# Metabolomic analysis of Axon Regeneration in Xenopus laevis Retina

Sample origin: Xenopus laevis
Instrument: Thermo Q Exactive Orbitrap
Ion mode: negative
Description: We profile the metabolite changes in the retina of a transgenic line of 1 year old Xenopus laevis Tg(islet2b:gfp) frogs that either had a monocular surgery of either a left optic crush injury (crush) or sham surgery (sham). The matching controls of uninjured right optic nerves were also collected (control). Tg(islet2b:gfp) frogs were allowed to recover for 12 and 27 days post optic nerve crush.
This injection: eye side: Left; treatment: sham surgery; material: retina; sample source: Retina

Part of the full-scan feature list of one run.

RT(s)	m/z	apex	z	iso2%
73	192.928	8.7e3	-	-
73	234.761	8.6e3	-	-
73	171.870	8.0e3	-	-
73	163.846	7.8e3	-	-
73	186.103	7.7e3	-	-
73	256.049	7.5e3	-	-
73	197.802	7.4e3	-	-
73	228.798	7.1e3	-	-
73	168.875	7.0e3	-	-
73	311.169	6.3e3	-	-
73	214.135	5.9e3	-	-
73	181.899	5.6e3	-	-
73	307.961	5.6e3	-	-
73	124.006	5.4e3	-	-
73	177.844	5.4e3	-	-
73	225.897	5.2e3	-	-
73	117.018	5.2e3	-	-
73	145.941	5.0e3	-	-
73	159.859	4.1e3	-	-
73	111.978	4.1e3	-	-
73	198.040	3.8e3	-	-
73	98.906	3.8e3	-	-
73	179.841	3.7e3	-	-
73	87.714	2.5e3	-	-
73	287.747	2.5e3	-	-
73	240.855	2.3e3	-	-
74	107.993	4.6e4	-	-
74	255.822	4.2e4	-	-
74	198.808	3.5e4	-	-
74	186.001	3.2e4	-	-
74	191.854	2.3e4	-	-
74	139.001	1.9e4	-	-
74	226.978	1.8e4	-	-
74	84.950	8.1e3	-	-
74	215.868	8.0e3	-	-
74	185.845	7.8e3	-	-
74	342.120	7.8e3	-	-
74	490.072	6.1e3	-	-
74	249.942	6.0e3	-	-
74	157.862	6.0e3	-	-
74	217.865	5.8e3	-	-
74	144.894	5.4e3	-	-
74	211.830	5.4e3	-	-
74	200.119	5.2e3	-	-
74	104.953	5.2e3	-	-
74	245.947	4.9e3	-	-
74	92.927	4.6e3	-	-
74	118.930	4.6e3	-	-
74	238.858	4.4e3	-	-
74	789.440	4.2e3	-	-
74	177.865	3.9e3	-	-
74	87.716	3.5e3	-	-
74	120.927	3.3e3	-	-
74	498.784	2.3e3	-	-
74	289.744	2.3e3	-	-
74	89.023	2.1e3	-	-
76	226.978	6.4e3	-	-
79	129.975	3.3e4	-	-
79	180.878	5.6e3	-	-
79	189.864	3.0e3	-	-
79	112.996	2.6e3	-	-
82	175.980	3.9e3	-	-
82	191.862	3.7e3	-	-
82	87.715	2.6e3	-	-
82	195.817	2.3e3	-	-
82	789.413	2.2e3	-	-
83	68.994	2.6e4	-	-
83	212.884	2.5e4	-	-
83	248.961	2.5e4	-	-
83	186.001	2.2e4	-	-
83	186.897	2.1e4	-	-
83	159.878	2.1e4	-	-
83	141.867	1.7e4	-	-
83	159.869	1.4e4	-	-
83	189.931	1.2e4	-	-
83	316.948	1.1e4	-	-
83	143.864	1.0e4	-	-
83	112.982	7.5e3	-	-
83	188.894	6.5e3	-	-
83	217.877	4.9e3	-	-
83	122.893	4.8e3	-	-
83	214.892	4.8e3	-	-
83	215.877	3.3e3	-	-
83	214.874	2.8e3	-	-
84	186.863	7.0e3	-	-
85	180.899	4.6e3	-	-
85	199.799	2.4e3	-	-
85	176.836	2.1e3	-	-
88	195.894	2.1e3	-	-
89	82.971	4.6e4	-	-
89	209.833	4.3e4	-	-
89	129.975	4.0e4	-	-
89	180.972	3.7e4	-	-
89	197.889	3.5e4	-	-
89	196.811	3.3e4	-	-
89	186.001	3.1e4	-	-
89	128.959	2.9e4	-	-
89	180.899	2.8e4	-	-
89	226.824	2.6e4	-	-
89	159.878	2.6e4	-	-
89	207.918	2.4e4	-	-
89	139.001	1.8e4	-	-
89	119.946	1.8e4	-	-
89	235.926	1.7e4	-	-
89	161.875	1.6e4	-	-
89	224.909	1.5e4	-	-
89	213.883	1.4e4	-	-
89	178.880	1.3e4	-	-
89	245.895	1.2e4	-	-
89	144.991	1.2e4	-	-
89	197.802	1.0e4	-	-
89	249.849	9.8e3	-	-
89	240.902	9.3e3	-	-
89	161.849	9.2e3	-	-
89	239.903	9.0e3	-	-
89	277.131	8.5e3	-	-
89	124.983	7.8e3	-	-
89	258.916	7.7e3	-	-
89	199.886	7.6e3	-	-
89	195.805	7.4e3	-	-
89	248.887	7.3e3	-	-
89	219.097	7.0e3	-	-
89	168.886	7.0e3	-	-
89	232.858	7.0e3	-	-
89	159.886	6.5e3	-	-
89	210.867	6.4e3	-	-
89	300.097	6.1e3	-	-
89	251.846	6.0e3	-	-
89	145.949	5.8e3	-	-
89	314.112	5.3e3	-	-
89	160.022	5.3e3	-	-
89	228.821	5.1e3	-	-
89	220.834	5.0e3	-	-
89	213.916	3.8e3	-	-
89	234.856	3.8e3	-	-
89	236.759	3.6e3	-	-
89	275.906	3.3e3	-	-
89	223.912	3.3e3	-	-
89	195.905	3.0e3	-	-
89	161.884	3.0e3	-	-
89	218.881	2.9e3	-	-
89	292.896	2.8e3	-	-
89	163.872	2.6e3	-	-
89	87.717	2.2e3	-	-
89	88.003	2.1e3	-	-
90	194.855	2.8e3	-	-
92	87.715	2.3e3	-	-
93	195.804	3.1e3	-	-
95	114.016	4.4e4	-	-
95	129.975	3.9e4	-	-
95	82.971	3.2e4	-	-
95	200.805	2.4e4	-	-
95	189.931	2.0e4	-	-
95	135.970	1.4e4	-	-
95	164.004	1.2e4	-	-
95	182.896	1.1e4	-	-
95	234.761	8.9e3	-	-
95	422.230	7.3e3	-	-
95	222.811	7.1e3	-	-
95	170.943	7.0e3	-	-
95	111.019	6.3e3	-	-
95	196.892	5.5e3	-	-
95	177.012	4.6e3	-	-
95	236.081	4.2e3	-	-
95	130.957	4.1e3	-	-
95	92.927	3.7e3	-	-
95	84.950	3.1e3	-	-
95	339.200	3.0e3	-	-
95	191.931	3.0e3	-	-
95	281.126	2.9e3	-	-
95	87.720	2.8e3	-	-
95	789.470	2.7e3	-	-
95	395.140	2.6e3	-	-
95	145.861	2.6e3	-	-
95	226.909	2.6e3	-	-
95	190.855	2.6e3	-	-
95	191.928	2.4e3	-	-
95	400.910	2.3e3	-	-
96	137.008	4.5e4	-	-
96	248.960	3.2e4	-	-
96	146.938	1.4e4	-	-
96	316.948	1.3e4	-	-
96	196.946	1.1e4	-	-
96	197.963	9.2e3	-	-
96	372.130	8.7e3	-	-
96	264.935	7.8e3	-	-
96	389.120	7.8e3	-	-
96	332.922	6.6e3	-	-
96	249.099	6.5e3	-	-
96	325.184	6.3e3	-	-
96	192.928	6.2e3	-	-
96	300.097	6.2e3	-	-
96	121.943	5.7e3	-	-
96	206.921	5.7e3	-	-
96	163.846	5.6e3	-	-
96	177.844	5.0e3	-	-
96	490.072	4.7e3	-	-
96	238.932	4.4e3	-	-
96	144.893	4.0e3	-	-
96	104.953	4.0e3	-	-
